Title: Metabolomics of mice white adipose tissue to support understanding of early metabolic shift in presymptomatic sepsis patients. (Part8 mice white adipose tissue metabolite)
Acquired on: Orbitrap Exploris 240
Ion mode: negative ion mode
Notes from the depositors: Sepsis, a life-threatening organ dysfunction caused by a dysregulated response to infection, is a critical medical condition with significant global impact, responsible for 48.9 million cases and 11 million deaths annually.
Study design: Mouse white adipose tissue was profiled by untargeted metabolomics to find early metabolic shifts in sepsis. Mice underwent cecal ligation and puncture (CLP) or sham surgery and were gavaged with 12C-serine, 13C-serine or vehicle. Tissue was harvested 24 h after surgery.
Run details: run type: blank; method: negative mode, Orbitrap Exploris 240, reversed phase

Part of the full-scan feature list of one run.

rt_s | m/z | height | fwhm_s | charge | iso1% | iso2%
152 | 121.905 | 4.0e4 | 5 | - | - | -
155 | 216.870 | 4.2e4 | 11 | - | - | -
158 | 146.931 | 3.2e4 | 7 | - | - | -
160 | 208.935 | 2.9e4 | 10 | - | - | -
162 | 123.878 | 1.2e5 | 88 | - | - | -
162 | 265.890 | 1.1e5 | 153 | - | - | -
162 | 119.908 | 1.1e5 | 4 | - | - | -
162 | 130.936 | 5.1e4 | 5 | - | - | -
162 | 101.934 | 4.9e4 | 4 | - | - | -
162 | 285.853 | 4.8e4 | 76 | - | - | -
162 | 163.897 | 4.1e4 | 4 | - | - | -
162 | 134.895 | 3.9e4 | 8 | - | - | -
162 | 99.926 | 3.8e4 | 3 | - | - | -
162 | 267.887 | 3.5e4 | 130 | - | - | -
162 | 217.871 | 3.4e4 | 12 | - | - | -
163 | 283.856 | 8.4e4 | 137 | - | - | -
163 | 102.934 | 7.2e4 | 5 | - | - | -
163 | 230.843 | 5.7e4 | 154 | - | - | -
166 | 171.879 | 5.9e4 | 151 | - | - | -
167 | 244.884 | 3.1e4 | 153 | - | - | -
168 | 216.871 | 4.2e4 | 20 | - | - | -
168 | 232.859 | 3.6e4 | 56 | - | - | -
171 | 102.934 | 7.4e4 | 7 | - | - | -
174 | 145.941 | 5.0e4 | 8 | - | - | -
175 | 218.868 | 3.4e4 | 39 | - | - | -
176 | 217.871 | 3.0e4 | 12 | - | - | -
177 | 216.870 | 3.9e4 | 11 | - | - | -
179 | 145.941 | 4.7e4 | 50 | - | - | -
179 | 611.718 | 4.4e4 | 50 | - | - | -
179 | 136.863 | 1.0e5 | 40 | - | - | -
179 | 102.934 | 7.3e4 | 9 | - | - | -
180 | 646.686 | 2.5e4 | 16 | - | - | -
181 | 146.931 | 4.0e4 | 34 | - | - | -
185 | 102.934 | 7.1e4 | 6 | - | - | -
185 | 155.910 | 5.8e4 | 156 | - | - | -
186 | 660.710 | 2.7e4 | 150 | - | - | -
187 | 455.758 | 3.9e4 | 131 | 1 | 27 | 28
188 | 217.871 | 3.4e4 | 7 | - | - | -
194 | 98.907 | 3.6e4 | 6 | - | - | -
197 | 159.869 | 3.3e4 | 6 | - | - | -
198 | 146.931 | 4.5e4 | 11 | - | - | -
200 | 117.936 | 4.2e4 | 150 | - | - | -
204 | 216.870 | 4.5e4 | 54 | - | - | -
205 | 128.871 | 3.2e4 | 84 | - | - | -
206 | 208.934 | 3.2e4 | 25 | - | - | -
209 | 158.939 | 3.0e4 | 23 | - | - | -
210 | 101.934 | 9.9e4 | 3 | - | - | -
210 | 134.895 | 8.9e4 | 4 | - | - | -
210 | 163.897 | 6.5e4 | 3 | - | - | -
210 | 99.926 | 6.5e4 | 3 | - | - | -
210 | 115.921 | 6.4e4 | 3 | - | - | -
210 | 121.904 | 5.9e4 | 4 | - | - | -
210 | 130.936 | 5.4e4 | 6 | - | - | -
210 | 98.939 | 4.5e4 | 5 | - | - | -
210 | 147.947 | 3.9e4 | 6 | - | - | -
210 | 261.851 | 3.8e4 | 51 | - | - | -
210 | 83.931 | 3.3e4 | 5 | - | - | -
210 | 199.851 | 3.2e4 | 4 | - | - | -
210 | 165.894 | 2.7e4 | 8 | - | - | -
213 | 102.934 | 7.3e4 | 5 | - | - | -
215 | 257.857 | 3.3e4 | 40 | - | - | -
216 | 218.868 | 3.0e4 | 34 | - | - | -
216 | 102.934 | 6.4e4 | 6 | - | - | -
222 | 102.934 | 6.7e4 | 3 | - | - | -
223 | 217.871 | 3.4e4 | 6 | - | - | -
226 | 208.935 | 3.1e4 | 12 | - | - | -
229 | 123.878 | 1.2e5 | 31 | - | - | -
229 | 102.934 | 7.0e4 | 9 | - | - | -
231 | 484.789 | 3.9e4 | 30 | - | - | -
235 | 654.720 | 3.1e4 | 23 | - | - | -
235 | 556.719 | 2.5e4 | 23 | - | - | -
237 | 309.856 | 5.4e4 | 155 | - | - | -
239 | 136.863 | 1.1e5 | 20 | - | - | -
239 | 102.934 | 7.8e4 | 13 | - | - | -
239 | 98.907 | 3.7e4 | 16 | - | - | -
240 | 274.859 | 7.8e4 | 165 | - | - | -
240 | 267.012 | 9.1e4 | 6 | - | - | -
240 | 302.063 | 7.5e4 | 6 | - | - | -
240 | 343.031 | 7.2e4 | 7 | - | - | -
240 | 302.989 | 4.9e4 | 6 | - | - | -
240 | 300.992 | 4.6e4 | 8 | - | - | -
240 | 143.952 | 4.1e4 | 7 | - | - | -
240 | 383.232 | 4.0e4 | 4 | - | - | -
240 | 292.034 | 3.0e4 | 6 | - | - | -
240 | 338.830 | 2.8e4 | 7 | - | - | -
240 | 258.073 | 2.5e4 | 6 | - | - | -
241 | 298.050 | 8.3e4 | 6 | - | - | -
241 | 416.201 | 7.9e4 | 3 | - | - | -
241 | 87.925 | 5.2e4 | 33 | - | - | -
241 | 344.039 | 5.2e4 | 3 | - | - | -
241 | 233.051 | 4.9e4 | 5 | - | - | -
241 | 484.189 | 4.6e4 | 4 | - | - | -
241 | 183.848 | 4.0e4 | 9 | - | - | -
241 | 242.091 | 3.8e4 | 3 | - | - | -
241 | 442.017 | 3.6e4 | 5 | - | - | -
241 | 185.947 | 3.4e4 | 8 | - | - | -
241 | 335.055 | 3.3e4 | 4 | - | - | -
241 | 329.083 | 3.3e4 | 4 | - | - | -
241 | 589.942 | 3.1e4 | 6 | - | - | -
241 | 256.119 | 2.8e4 | 6 | - | - | -
